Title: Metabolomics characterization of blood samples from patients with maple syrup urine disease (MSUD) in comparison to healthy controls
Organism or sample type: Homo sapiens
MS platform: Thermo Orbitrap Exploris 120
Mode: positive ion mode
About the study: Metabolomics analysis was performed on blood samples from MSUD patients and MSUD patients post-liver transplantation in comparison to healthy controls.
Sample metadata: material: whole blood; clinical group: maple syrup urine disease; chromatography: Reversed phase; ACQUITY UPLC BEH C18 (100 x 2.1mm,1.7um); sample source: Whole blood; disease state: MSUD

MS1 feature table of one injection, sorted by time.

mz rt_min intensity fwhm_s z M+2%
402.212 1.75 1.7e5 4 - -
453.210 1.75 1.7e5 5 - -
335.146 1.75 1.3e5 3 - -
552.330 1.75 5.0e5 3 1 -
438.321 1.75 4.4e5 4 1 -
307.083 1.75 3.8e5 13 - -
512.243 1.75 3.7e5 3 - -
330.191 1.75 2.8e5 8 - -
297.170 1.75 2.7e5 9 - -
360.202 1.75 2.6e5 7 - -
386.217 1.75 1.6e5 8 - -
342.191 1.75 1.6e5 6 - -
279.159 1.75 1.5e5 8 - -
444.259 1.75 1.5e5 8 - -
183.138 1.75 1.5e5 6 - -
346.009 1.75 6.5e5 14 - -
318.191 1.75 4.1e5 10 - -
442.353 1.75 4.1e5 3 - -
346.222 1.75 3.7e5 8 - -
156.991 1.75 3.3e5 14 - -
285.170 1.75 2.9e5 8 - -
374.217 1.75 2.5e5 8 - -
174.012 1.75 2.4e5 4 - -
393.225 1.75 2.1e5 7 - -
307.151 1.75 1.8e5 6 - -
418.244 1.75 1.7e5 9 - -
349.162 1.75 1.4e5 5 - -
244.191 1.76 1.4e6 3 1 -
110.522 1.76 5.7e5 2 - -
368.279 1.76 3.1e5 3 - -
115.964 1.76 2.6e5 15 - -
266.172 1.76 2.4e5 3 - -
335.222 1.76 2.4e5 10 - -
249.149 1.76 2.2e5 9 - -
183.078 1.76 2.2e5 3 - -
427.232 1.76 2.0e5 3 - -
260.168 1.76 1.9e5 3 - -
393.188 1.76 1.6e5 6 - -
229.144 1.76 1.6e5 4 - -
372.202 1.76 1.6e5 6 - -
356.279 1.76 1.3e5 3 - -
524.203 1.76 1.3e5 2 - -
510.283 1.76 1.2e5 2 - -
226.180 1.76 1.3e6 4 1 -
269.175 1.76 2.6e5 12 - -
344.279 1.76 2.6e5 4 - -
376.233 1.76 2.3e5 11 - -
327.180 1.76 2.0e5 7 - -
311.126 1.76 1.2e5 6 - -
448.254 1.76 1.2e5 4 - -
423.235 1.77 4.4e5 6 - -
100.510 1.77 4.4e5 17 - -
230.248 1.77 4.2e5 4 - -
347.160 1.77 3.5e5 4 - -
237.149 1.77 3.0e5 8 - -
251.164 1.77 2.9e5 14 - -
320.207 1.77 2.6e5 8 - -
418.280 1.77 2.6e5 8 - -
300.181 1.77 2.5e5 8 - -
239.164 1.77 2.4e5 10 - -
379.151 1.77 2.2e5 6 - -
318.227 1.77 2.0e5 8 - -
339.180 1.77 1.9e5 10 - -
464.337 1.77 1.8e5 3 - -
112.520 1.77 1.8e5 2 - -
665.245 1.77 1.6e5 4 - -
576.312 1.77 1.5e5 5 - -
351.120 1.77 1.4e5 6 - -
253.144 1.77 3.7e5 9 - -
422.312 1.77 3.4e5 4 - -
255.159 1.77 2.7e5 13 - -
348.238 1.77 2.3e5 5 - -
351.216 1.77 2.3e5 12 - -
348.274 1.77 2.2e5 3 - -
395.205 1.77 1.8e5 7 - -
351.178 1.77 1.7e5 7 - -
353.195 1.77 1.7e5 10 - -
353.136 1.77 1.5e5 8 - -
390.285 1.77 1.2e5 2 - -
387.274 1.78 6.1e5 6 1 -
358.222 1.78 3.1e5 7 - -
439.209 1.78 2.9e5 6 - -
400.233 1.78 2.0e5 9 - -
272.186 1.78 1.7e5 7 - -
284.186 1.78 1.5e5 9 - -
395.147 1.78 1.4e5 5 - -
177.087 1.78 1.3e5 4 - -
370.295 1.78 3.6e5 4 - -
350.254 1.78 3.4e5 4 - -
330.228 1.78 3.2e5 8 - -
360.238 1.78 2.9e5 11 - -
99.014 1.78 2.7e5 8 - -
281.175 1.78 2.1e5 10 - -
258.170 1.78 1.9e5 4 - -
391.209 1.78 1.8e5 8 - -
215.164 1.78 1.5e5 3 - -
369.227 1.78 1.4e5 9 - -
363.177 1.78 1.3e5 6 - -
512.335 1.78 1.2e5 3 - -
99.512 1.79 1.3e6 19 - -
299.185 1.79 2.7e5 9 - -
432.259 1.79 2.0e5 10 - -
365.194 1.79 2.0e5 9 - -
323.126 1.79 1.9e5 7 - -
341.136 1.79 1.6e5 6 - -
337.201 1.79 1.4e5 7 - -
245.211 1.79 1.4e5 4 - -
293.175 1.79 1.3e5 5 - -
421.183 1.79 1.2e5 3 - -
356.207 1.79 1.5e5 8 - -
295.013 1.79 1.5e5 4 - -
321.167 1.79 1.3e5 3 - -
409.199 1.79 1.2e5 9 - -
300.290 1.79 3.8e5 3 - -
325.201 1.79 2.5e5 12 - -
388.233 1.79 2.5e5 9 - -
328.212 1.79 2.4e5 7 - -
339.120 1.79 2.1e5 9 - -
423.330 1.79 1.9e5 3 - -
375.155 1.79 1.7e5 3 - -
323.185 1.79 1.7e5 8 - -
243.159 1.79 1.7e5 6 - -
407.204 1.79 1.6e5 7 - -
337.141 1.79 1.6e5 6 - -
90.008 1.79 1.3e5 1 - -
214.180 1.80 4.8e5 4 - -
435.526 1.80 3.4e5 2 - -
274.084 1.80 3.2e5 4 - -
279.039 1.80 2.2e5 3 - -
112.519 1.80 2.0e5 5 - -
430.243 1.80 1.8e5 8 - -
652.787 1.80 1.4e5 4 - -
365.136 1.80 1.4e5 6 - -
295.153 1.80 1.2e5 4 - -
372.311 1.80 1.4e6 3 1 -
257.057 1.80 4.7e5 4 - -
227.164 1.80 3.2e5 5 - -
344.243 1.80 3.1e5 7 - -
227.201 1.80 2.2e5 5 - -
372.238 1.80 2.2e5 11 - -
560.298 1.80 1.3e5 9 - -
440.198 1.81 8.8e5 4 3 -
267.159 1.81 4.8e5 11 - -
195.138 1.81 3.1e5 14 - -
633.256 1.81 2.1e5 4 - -
179.143 1.81 1.4e5 5 - -
455.204 1.81 1.3e5 8 - -
343.295 1.81 8.5e5 4 1 -
390.249 1.81 1.9e5 15 - -
197.154 1.81 1.9e5 10 - -
302.305 1.81 1.8e5 4 - -
383.243 1.81 1.6e5 14 - -
367.152 1.81 1.5e5 8 - -
476.277 1.81 1.4e5 3 - -
312.217 1.81 1.3e5 3 - -
383.147 1.81 1.3e5 6 - -
395.183 1.81 1.3e5 4 - -
132.102 1.82 1.7e6 17 1 -
295.227 1.82 9.5e5 8 1 -
448.342 1.82 8.5e5 3 1 32
659.795 1.82 7.0e5 4 2 -
99.014 1.82 5.0e5 3 - -
536.335 1.82 3.2e5 5 1 -
386.254 1.82 2.6e5 9 - -
402.249 1.82 2.3e5 11 - -
253.180 1.82 2.3e5 12 - -
282.279 1.82 2.0e5 4 - -
281.295 1.82 2.0e5 3 - -
91.505 1.82 1.9e5 11 - -
421.219 1.82 1.8e5 10 - -
779.519 1.82 1.7e5 6 - -
300.217 1.82 1.6e5 9 - -
458.275 1.82 1.5e5 9 - -
397.162 1.82 1.5e5 11 - -
258.279 1.82 1.3e5 2 - -
427.267 1.82 1.7e6 6 1 -
443.241 1.82 9.4e5 7 1 -
422.326 1.82 7.4e5 3 - -
302.115 1.82 4.5e5 4 - -
386.327 1.82 3.6e5 3 - -
388.269 1.82 3.2e5 8 - -
478.311 1.82 3.0e5 2 2 -
416.264 1.82 2.8e5 8 - -
534.283 1.82 2.8e5 7 1 -
322.186 1.82 2.7e5 4 - -
345.144 1.82 2.5e5 6 - -
374.254 1.82 2.4e5 9 - -
213.149 1.82 2.3e5 12 - -
342.228 1.82 2.1e5 9 - -
430.280 1.82 2.0e5 10 - -
311.222 1.82 2.0e5 14 - -
446.275 1.82 1.7e5 14 - -
446.311 1.82 1.7e5 14 - -
423.178 1.82 1.7e5 7 - -
407.183 1.82 1.7e5 10 - -
235.169 1.82 1.5e5 5 - -
346.259 1.82 1.5e5 11 - -
384.238 1.82 1.5e5 8 - -
350.217 1.82 1.4e5 3 - -
472.291 1.82 1.4e5 3 - -
